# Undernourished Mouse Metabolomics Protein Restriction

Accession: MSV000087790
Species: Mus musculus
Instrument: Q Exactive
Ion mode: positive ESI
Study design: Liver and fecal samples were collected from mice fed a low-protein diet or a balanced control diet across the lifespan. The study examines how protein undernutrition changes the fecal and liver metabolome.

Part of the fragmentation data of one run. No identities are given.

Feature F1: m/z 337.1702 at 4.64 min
124.0736[199]  136.0733[513]  164.0676[1000]  182.0779[774]  196.0930[43]

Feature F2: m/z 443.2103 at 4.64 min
72.0795[131]  89.0369[56]  117.0314[225]  137.0572[113]  145.0258[645]  149.0571[88]  177.0514[1000]  250.1390[113]  267.1653[381]  443.2088[110]

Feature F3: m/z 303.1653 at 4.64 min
96.0790[44]  120.0785[81]  121.0864[64]  124.0735[361]  138.0889[104]  180.0986[1000]  257.1234[63]  303.1645[70]

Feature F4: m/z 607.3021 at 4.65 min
86.0948[125]  110.0581[55]  120.0790[55]  152.0678[90]  269.1241[47]  271.1390[184]  299.1334[132]  330.1527[73]  331.1584[238]  333.1765[62]  343.1583[53]  346.1848[128]  348.2000[55]  358.1450[203]  359.1530[1000]  406.2037[54]  464.2090[173]  465.2169[86]  482.2192[348]  483.2282[149]  589.2906[205]  607.3051[91]

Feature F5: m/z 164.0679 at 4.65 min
91.0526[110]  118.0629[43]  119.0473[46]  136.0733[1000]  164.0673[217]

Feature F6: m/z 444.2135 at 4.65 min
72.0795[161]  89.0369[80]  117.0314[271]  118.0348[68]  137.0572[146]  145.0258[675]  146.0292[187]  149.0571[92]  177.0514[1000]  178.0548[366]  250.1390[94]  251.1423[52]  267.1653[323]  268.1684[199]  444.2117[102]

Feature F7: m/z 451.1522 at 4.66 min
79.0526[45]  81.0685[83]  91.0526[88]  95.0838[43]  99.0787[50]  136.0492[61]  137.0572[196]  148.0731[143]  151.0726[131]  165.0516[132]  166.0831[125]  179.0671[577]  181.0465[183]  194.0770[58]  197.0772[44]  208.0689[63]  225.0716[1000]  226.0790[51]  308.1065[97]  319.1595[57]  433.3223[202]

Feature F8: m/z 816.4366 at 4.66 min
70.0639[1000]  72.0795[155]  86.0950[58]  136.0733[549]  169.1305[158]  197.1252[90]  229.1505[533]  265.1135[107]  293.1073[128]  392.1751[76]  425.2678[212]  489.2238[75]  588.2902[118]

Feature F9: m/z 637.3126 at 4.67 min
106.0632[66]  124.0736[54]  134.0577[75]  135.0654[54]  148.0730[1000]  166.0833[848]  176.0676[63]  194.0777[427]  273.1547[165]  291.1648[55]  301.1490[238]  319.1591[645]

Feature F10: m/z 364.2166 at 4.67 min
106.0633[89]  124.0734[59]  132.0786[46]  134.0576[102]  148.0731[1000]  166.0834[810]  176.0677[62]  194.0777[411]  273.1547[173]  291.1643[93]  301.1490[387]  319.1594[581]

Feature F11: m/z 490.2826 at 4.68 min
70.0640[63]  72.0795[719]  86.0950[97]  137.0573[1000]  179.0672[149]  249.1545[45]  250.1392[626]  267.1652[382]  445.2247[945]

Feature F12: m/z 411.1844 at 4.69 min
72.0796[49]  89.0369[40]  91.0524[45]  117.0314[205]  119.0471[103]  145.0259[543]  147.0415[507]  149.0574[73]  177.0515[1000]  218.1134[55]  235.1398[323]  265.1497[259]  411.1841[105]

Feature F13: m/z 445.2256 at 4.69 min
72.0795[666]  137.0573[1000]  179.0672[142]  250.1391[561]  267.1653[455]  445.2249[454]

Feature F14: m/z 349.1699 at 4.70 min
164.0676[756]  178.0833[110]  224.0876[1000]

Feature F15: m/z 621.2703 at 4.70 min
70.0640[52]  72.0795[379]  86.0948[49]  120.0787[44]  124.0734[75]  137.0573[1000]  179.0669[98]  180.0985[328]  231.0610[47]  250.1391[271]  267.1654[786]  303.1649[158]  355.1111[90]  621.2740[81]

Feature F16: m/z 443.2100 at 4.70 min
72.0795[121]  89.0368[56]  117.0314[213]  137.0573[125]  145.0258[588]  149.0569[88]  177.0515[1000]  250.1392[121]  267.1654[411]  443.2089[108]

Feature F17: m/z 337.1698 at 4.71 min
96.0790[45]  124.0735[245]  136.0734[570]  164.0676[1000]  182.0780[927]

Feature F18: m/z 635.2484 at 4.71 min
70.0640[139]  72.0795[513]  86.0950[123]  137.0573[1000]  151.0364[119]  179.0667[103]  201.0507[71]  245.0398[172]  250.1393[332]  256.0558[198]  265.0811[75]  267.1656[578]  298.1017[96]  308.0616[161]  315.1276[163]  323.0854[229]  325.1009[109]  351.0794[211]  422.1522[140]  439.1786[257]  493.1873[67]  617.2334[70]

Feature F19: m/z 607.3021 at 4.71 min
86.0948[117]  120.0788[61]  152.0679[109]  180.0986[61]  211.1192[72]  226.1058[58]  253.1291[66]  269.1235[75]  271.1393[252]  299.1336[141]  330.1514[55]  331.1592[227]  333.1773[75]  346.1852[145]  358.1458[247]  359.1532[1000]  464.2070[138]  465.2181[91]  482.2198[333]  483.2281[209]  589.2924[247]  607.3015[138]

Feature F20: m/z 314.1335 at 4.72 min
83.0840[47]  91.0524[76]  93.0682[133]  103.0525[82]  117.0314[156]  121.0627[611]  126.0889[64]  145.0257[458]  149.0572[47]  177.0514[1000]  268.0921[44]  314.1324[404]

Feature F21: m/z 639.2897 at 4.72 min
138.0526[42]  145.0260[45]  148.0728[40]  177.0515[76]  180.0983[78]  266.1143[48]  317.1435[60]  345.1379[1000]  470.2206[199]  478.2529[40]  559.3321[89]  621.2738[51]  639.2885[166]

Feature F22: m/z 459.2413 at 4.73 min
69.0687[76]  86.0949[1000]  103.1213[59]  124.0735[51]  137.0573[640]  179.0672[55]  180.0987[316]  264.1545[160]  281.1808[372]  303.1648[164]  334.1334[135]  459.2407[344]

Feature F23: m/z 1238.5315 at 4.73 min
70.0639[127]  126.0198[907]  157.0982[163]  183.1130[100]  185.1294[110]  197.1289[99]  199.1445[142]  208.0600[342]  209.1291[137]  225.1593[117]  227.1388[232]  235.1432[186]  253.1536[160]  317.2221[213]  335.2308[1000]  353.2413[194]  460.2429[553]  478.2534[850]  496.2658[102]  514.2719[162]  531.2990[415]  611.2622[182]

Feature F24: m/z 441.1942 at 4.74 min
89.0369[53]  117.0314[210]  145.0258[611]  149.0571[71]  177.0514[1000]  265.1496[297]  441.1939[55]

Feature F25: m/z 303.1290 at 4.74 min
96.0790[54]  120.0787[80]  121.0866[54]  124.0736[326]  138.0889[96]  180.0987[1000]  229.1296[99]  257.1237[262]  285.1184[53]  303.1284[88]

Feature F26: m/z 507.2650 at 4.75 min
60.0799[176]  67.0531[83]  79.0528[61]  81.0683[66]  85.0269[532]  91.0526[82]  93.0682[101]  95.0838[73]  97.0630[41]  107.0835[39]  109.0995[38]  119.0834[123]  123.0783[60]  126.0197[322]  137.0937[63]  144.0993[74]  175.1451[72]  185.1292[78]  203.1395[80]  221.1498[96]  382.2513[160]  507.2643[1000]

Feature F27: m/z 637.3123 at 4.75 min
106.0632[75]  124.0735[75]  132.0786[43]  134.0577[88]  135.0654[46]  148.0730[1000]  166.0833[764]  176.0674[70]  194.0777[468]  273.1546[141]  291.1649[43]  301.1491[254]  319.1593[625]

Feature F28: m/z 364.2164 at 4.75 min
106.0633[86]  124.0736[76]  132.0787[45]  134.0576[120]  135.0654[44]  148.0730[1000]  149.0809[42]  166.0833[822]  176.0672[75]  194.0777[531]  273.1548[189]  291.1645[85]  301.1491[399]  319.1592[590]

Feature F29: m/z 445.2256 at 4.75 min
72.0795[670]  137.0573[1000]  179.0672[155]  250.1390[630]  267.1653[476]  445.2248[476]

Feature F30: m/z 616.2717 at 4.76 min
70.0639[360]  72.0795[267]  120.0788[413]  126.0197[1000]  128.0155[596]  136.0733[616]  207.1087[287]  209.1289[295]  235.1033[242]  337.2464[352]  338.2492[390]  462.2587[487]  463.2615[617]  464.2604[790]  465.2611[688]  480.2689[226]  481.2727[330]  482.2693[397]  483.2695[364]  499.2822[229]  500.2820[321]  501.2809[305]

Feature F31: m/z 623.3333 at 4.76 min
86.0948[67]  124.0734[77]  180.0985[236]  211.1187[79]  257.1242[121]  271.1032[89]  285.1546[117]  299.1331[174]  301.1494[102]  303.1645[71]  333.1768[61]  335.1931[90]  343.1587[183]  344.1667[147]  348.2007[159]  394.2042[118]  438.1956[110]  452.2089[63]  466.2249[1000]  467.2318[180]  468.2395[116]  591.3062[958]

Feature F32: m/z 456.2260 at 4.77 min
55.0535[79]  70.0639[309]  72.0795[1000]  116.0686[818]  341.1646[58]

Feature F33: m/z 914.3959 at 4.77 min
70.0638[76]  86.0948[52]  106.0632[68]  120.0784[51]  124.0736[64]  126.0196[47]  134.0575[61]  136.0731[62]  148.0730[1000]  166.0833[759]  176.0675[48]  194.0778[454]  273.1544[162]  291.1659[46]  301.1489[183]  319.1593[897]  462.2586[91]

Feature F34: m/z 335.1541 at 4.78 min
166.0832[61]  201.1350[51]  210.1088[151]  212.1034[73]  228.0843[66]  229.0952[44]  229.1292[299]  242.0993[58]  243.1085[144]  257.1236[1000]  285.1181[542]  303.1283[873]

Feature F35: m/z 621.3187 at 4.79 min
137.0573[68]  164.0675[64]  180.0986[153]  211.1193[65]  239.1130[65]  257.1237[140]  271.1390[75]  299.1334[280]  303.1283[132]  303.1646[65]  333.1770[199]  346.1848[387]  348.2005[118]  357.1379[65]  358.1455[207]  373.1686[1000]  406.2052[97]  464.2095[324]  465.2172[131]  496.2345[167]  497.2425[175]  589.2910[557]

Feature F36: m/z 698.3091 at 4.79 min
132.0773[36]  136.0722[66]  164.0663[56]  180.0966[42]  211.1179[61]  224.1243[83]  225.1326[376]  265.1263[142]  279.1419[38]  283.1367[355]  284.1443[66]  297.1508[49]  301.1467[97]  307.1357[45]  325.1459[157]  390.1376[40]  408.1475[57]  410.1660[37]  450.1571[617]  573.2222[157]  574.2297[55]  698.3030[1000]

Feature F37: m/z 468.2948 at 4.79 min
55.0531[59]  67.0525[66]  69.0682[46]  81.0677[58]  83.0583[81]  93.0424[52]  95.0580[93]  95.0829[39]  109.0985[52]  110.0685[810]  156.0727[219]  344.1642[54]  422.2899[87]  468.2944[1000]

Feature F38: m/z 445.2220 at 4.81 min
72.0789[659]  137.0562[1000]  179.0657[159]  250.1370[562]  267.1631[453]  445.2215[418]

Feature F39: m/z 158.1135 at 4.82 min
55.9333[40]  56.0483[504]  69.0682[204]  70.0634[100]  86.0942[398]  102.0524[235]  112.1092[1000]  130.1192[70]  158.1134[161]

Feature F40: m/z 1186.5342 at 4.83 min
136.0722[106]  164.0663[187]  180.0978[46]  211.1171[62]  283.1371[46]  343.1559[1000]  344.1617[77]  466.2192[43]  591.3021[592]  593.3187[61]

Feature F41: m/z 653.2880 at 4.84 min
72.0790[183]  137.0563[198]  155.0453[144]  161.0551[77]  167.0660[1000]  181.0446[248]  183.0394[101]  187.0703[106]  193.0806[107]  200.0416[74]  215.0647[575]  250.1365[96]  259.0695[72]  267.1631[398]  287.0630[75]  290.0502[79]  305.0726[147]  319.0886[123]  337.0981[142]  351.1130[531]  369.1235[763]  653.2912[333]

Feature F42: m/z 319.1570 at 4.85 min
106.0623[153]  124.0725[82]  132.0775[57]  134.0567[132]  135.0643[49]  148.0718[1000]  166.0819[777]  176.0659[65]  194.0761[459]  273.1524[238]  291.1629[44]  301.1467[218]  319.1563[63]

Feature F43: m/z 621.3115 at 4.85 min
137.0562[479]  138.0593[71]  164.0655[60]  211.1176[49]  271.1368[56]  297.1163[56]  299.1312[247]  333.1745[154]  346.1819[326]  348.1978[120]  357.1339[50]  358.1418[146]  373.1655[1000]  392.1852[50]  406.2015[100]  462.2545[72]  464.2057[365]  465.2137[170]  496.2323[171]  497.2383[177]  589.2865[567]  621.3171[59]

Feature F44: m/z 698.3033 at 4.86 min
108.0779[34]  136.0723[71]  164.0663[65]  180.0975[54]  211.1170[73]  224.1249[86]  225.1326[420]  263.1479[35]  265.1264[142]  283.1367[398]  284.1447[105]  297.1523[43]  299.1315[35]  301.1468[81]  303.1615[40]  325.1457[171]  390.1371[40]  408.1482[52]  450.1571[760]  573.2217[134]  574.2305[39]  698.3028[1000]

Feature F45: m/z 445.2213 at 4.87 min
72.0787[643]  137.0558[1000]  179.0651[153]  250.1364[567]  267.1625[437]  445.2199[384]

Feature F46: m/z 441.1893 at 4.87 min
89.0360[55]  117.0302[238]  145.0243[638]  149.0556[88]  177.0496[1000]  265.1469[318]  441.1909[55]

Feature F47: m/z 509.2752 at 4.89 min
60.0792[168]  69.0679[41]  81.0676[57]  85.0259[955]  95.0827[80]  107.0823[40]  108.0086[39]  109.0977[42]  121.0977[57]  126.0183[293]  144.0978[87]  177.1591[59]  259.1830[66]  384.2631[176]  509.2741[1000]

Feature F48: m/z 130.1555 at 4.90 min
57.0685[70]  74.0215[146]  74.0943[75]  77.9963[41]  84.0419[72]  84.0784[108]  85.0623[39]  87.0016[208]  88.1095[528]  102.0883[26]  103.0513[26]  113.9605[28]  130.1554[1000]

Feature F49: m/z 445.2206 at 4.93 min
72.0787[690]  137.0558[1000]  179.0651[131]  250.1363[563]  267.1624[453]  445.2197[426]

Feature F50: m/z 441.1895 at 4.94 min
72.0787[70]  89.0360[61]  117.0301[207]  145.0242[553]  149.0554[74]  177.0495[1000]  265.1467[313]

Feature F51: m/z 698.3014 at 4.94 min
70.0631[102]  86.0938[84]  120.0770[41]  134.0927[49]  136.0715[58]  164.0657[59]  176.0647[38]  180.0971[80]  211.1169[55]  224.1235[85]  225.1319[333]  265.1262[122]  283.1357[336]  284.1436[86]  301.1461[91]  325.1452[111]  390.1346[46]  408.1452[76]  450.1555[663]  573.2217[113]  574.2281[42]  698.3003[1000]

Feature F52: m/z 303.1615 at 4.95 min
96.0779[51]  120.0773[93]  121.0852[72]  124.0723[309]  138.0874[99]  180.0967[1000]  229.1263[55]  257.1209[136]  285.1146[52]  303.1614[87]

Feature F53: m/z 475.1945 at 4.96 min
214.1400[44]  227.1109[40]  241.1266[84]  269.1208[47]  273.1520[122]  283.1364[46]  301.1458[770]  329.1397[1000]  475.1931[58]

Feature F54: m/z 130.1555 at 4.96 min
57.0685[63]  74.0215[155]  74.0943[73]  77.9964[37]  84.0420[69]  84.0784[89]  85.0624[31]  86.0940[29]  87.0016[174]  88.1095[576]  113.9603[38]  130.1553[1000]

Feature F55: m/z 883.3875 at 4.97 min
70.0632[204]  72.0787[262]  84.0419[49]  84.0783[112]  86.0940[99]  110.0683[74]  137.0558[444]  201.0480[207]  235.0683[138]  250.1366[51]  256.0529[233]  263.0627[258]  280.0651[100]  291.0569[224]  298.0982[102]  315.1239[74]  323.0819[1000]  422.1478[131]  439.1730[143]  493.1822[110]  589.2371[144]  617.2309[723]

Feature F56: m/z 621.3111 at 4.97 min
137.0558[211]  211.1170[59]  225.0959[61]  271.1367[78]  297.1146[66]  299.1302[282]  333.1740[235]  346.1808[476]  348.1964[156]  357.1339[68]  358.1405[148]  373.1647[879]  392.1856[69]  405.1943[60]  406.2000[121]  464.2047[566]  465.2115[213]  466.2192[62]  496.2298[118]  497.2394[127]  589.2845[1000]  621.3050[64]

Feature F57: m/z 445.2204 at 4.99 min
72.0787[672]  137.0558[1000]  179.0651[161]  250.1364[586]  267.1626[445]  445.2199[416]

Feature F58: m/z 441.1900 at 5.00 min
70.0632[76]  89.0359[45]  117.0302[180]  145.0242[565]  149.0554[66]  177.0495[1000]  265.1466[299]  441.1915[46]

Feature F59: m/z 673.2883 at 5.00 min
70.0631[208]  86.0940[192]  120.0773[113]  124.0720[1000]  136.0718[138]  138.0869[90]  162.0868[83]  164.0662[104]  166.0813[150]  180.0964[442]  209.1231[113]  303.1624[113]  315.0399[159]  324.0977[136]  329.0552[362]  331.0708[258]  383.1158[138]  514.2050[90]  532.2137[98]  613.2700[175]  637.2709[106]  655.2719[342]

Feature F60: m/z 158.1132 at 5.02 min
56.0481[454]  69.0680[199]  70.0631[105]  86.0939[388]  102.0520[245]  112.1089[1000]  130.1190[67]  158.1131[167]

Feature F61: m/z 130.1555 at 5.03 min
57.0684[56]  74.0215[143]  74.0942[62]  77.9964[28]  84.0420[48]  84.0783[93]  85.0624[38]  86.0938[29]  87.0016[146]  88.1095[531]  113.9603[27]  130.1553[1000]

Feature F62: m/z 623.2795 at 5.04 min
117.0301[130]  137.0558[934]  145.0242[479]  149.0555[46]  177.0495[1000]  181.0806[124]  293.1407[57]  357.1224[57]

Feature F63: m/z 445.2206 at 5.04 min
72.0787[687]  137.0558[1000]  179.0651[155]  250.1363[589]  267.1624[476]  445.2199[427]
